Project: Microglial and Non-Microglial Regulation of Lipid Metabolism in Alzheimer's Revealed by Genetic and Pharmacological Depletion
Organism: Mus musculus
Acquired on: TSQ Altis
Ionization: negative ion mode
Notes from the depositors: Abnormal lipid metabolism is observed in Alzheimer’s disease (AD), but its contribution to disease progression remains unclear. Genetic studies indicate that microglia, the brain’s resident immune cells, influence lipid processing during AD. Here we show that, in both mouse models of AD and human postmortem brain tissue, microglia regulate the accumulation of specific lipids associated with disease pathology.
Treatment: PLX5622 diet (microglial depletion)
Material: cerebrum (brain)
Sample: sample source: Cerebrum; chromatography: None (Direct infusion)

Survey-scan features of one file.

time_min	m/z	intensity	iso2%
0.03	642.9	1.5e4	-
0.03	734.3	9.7e3	-
0.03	682.5	5.7e3	-
0.03	695.6	4.0e3	-
0.04	913.5	1.7e4	-
0.04	735.7	1.1e4	-
0.04	932.9	6.0e3	-
0.05	891.8	1.8e4	-
0.05	725.2	1.4e4	-
0.05	721.2	1.2e4	-
0.05	995.8	9.5e3	-
0.05	662.1	8.2e3	-
0.05	855.6	8.2e3	-
0.05	980.6	5.8e3	-
0.07	787.8	1.4e4	-
0.07	674.9	1.3e4	-
0.07	769.7	1.2e4	-
0.07	777.1	1.2e4	-
0.07	601.5	1.1e4	-
0.07	611.0	1.1e4	-
0.07	737.1	8.4e3	-
0.08	662.7	1.5e4	-
0.08	998.0	9.7e3	-
0.08	652.2	8.0e3	-
0.09	709.7	1.6e4	-
0.09	611.3	1.2e4	-
0.09	755.9	1.2e4	-
0.09	872.1	9.6e3	-
0.09	983.0	9.5e3	-
0.09	705.8	9.4e3	-
0.09	785.6	7.6e3	-
0.11	964.6	1.9e4	-
0.11	667.1	1.7e4	-
0.11	745.7	1.5e4	-
0.11	803.1	1.5e4	-
0.11	677.6	5.6e3	-
0.12	767.3	2.3e4	-
0.12	749.0	2.0e4	-
0.12	780.7	1.7e4	-
0.12	631.1	1.3e4	-
0.12	729.8	1.2e4	-
0.12	753.2	9.0e3	-
0.13	759.2	2.2e4	-
0.13	928.5	2.0e4	-
0.13	994.5	1.7e4	-
0.13	701.5	1.6e4	-
0.13	612.2	1.5e4	-
0.13	650.0	1.5e4	-
0.13	617.1	1.3e4	-
0.13	634.9	1.0e4	-
0.13	962.2	8.2e3	-
0.15	669.2	2.9e4	-
0.15	824.9	2.0e4	-
0.15	691.1	2.0e4	-
0.15	784.2	2.0e4	-
0.15	986.0	1.7e4	-
0.15	935.2	1.4e4	-
0.15	921.0	1.3e4	-
0.15	736.7	1.2e4	-
0.16	746.9	2.8e4	-
0.16	763.7	1.9e4	-
0.16	745.2	1.3e4	-
0.16	626.1	1.2e4	-
0.16	696.0	1.2e4	-
0.16	944.7	1.2e4	-
0.17	731.1	2.5e4	-
0.17	844.2	2.1e4	-
0.17	902.6	2.1e4	-
0.17	787.2	1.7e4	-
0.17	938.3	1.7e4	-
0.17	626.9	1.6e4	-
0.17	636.0	1.5e4	-
0.17	652.8	1.5e4	-
0.17	707.8	1.0e4	-
0.17	893.3	1.0e4	-
0.17	948.1	8.6e3	-
0.19	776.4	2.3e4	-
0.19	722.1	1.8e4	-
0.19	715.2	1.5e4	-
0.19	674.9	1.5e4	-
0.19	808.0	1.4e4	-
0.19	698.3	1.4e4	-
0.19	804.2	1.3e4	-
0.19	693.8	1.3e4	-
0.20	909.4	2.8e4	-
0.20	819.1	2.6e4	-
0.20	792.5	2.6e4	-
0.20	733.3	2.3e4	-
0.20	978.6	2.1e4	-
0.20	864.1	2.0e4	-
0.20	861.4	1.8e4	-
0.20	607.1	1.8e4	-
0.20	773.4	1.8e4	-
0.20	874.3	1.6e4	-
0.20	608.0	1.4e4	-
0.20	940.4	1.3e4	-
0.20	980.1	1.2e4	-
0.20	640.7	1.1e4	-
0.20	630.0	8.3e3	-
0.20	604.1	7.4e3	-
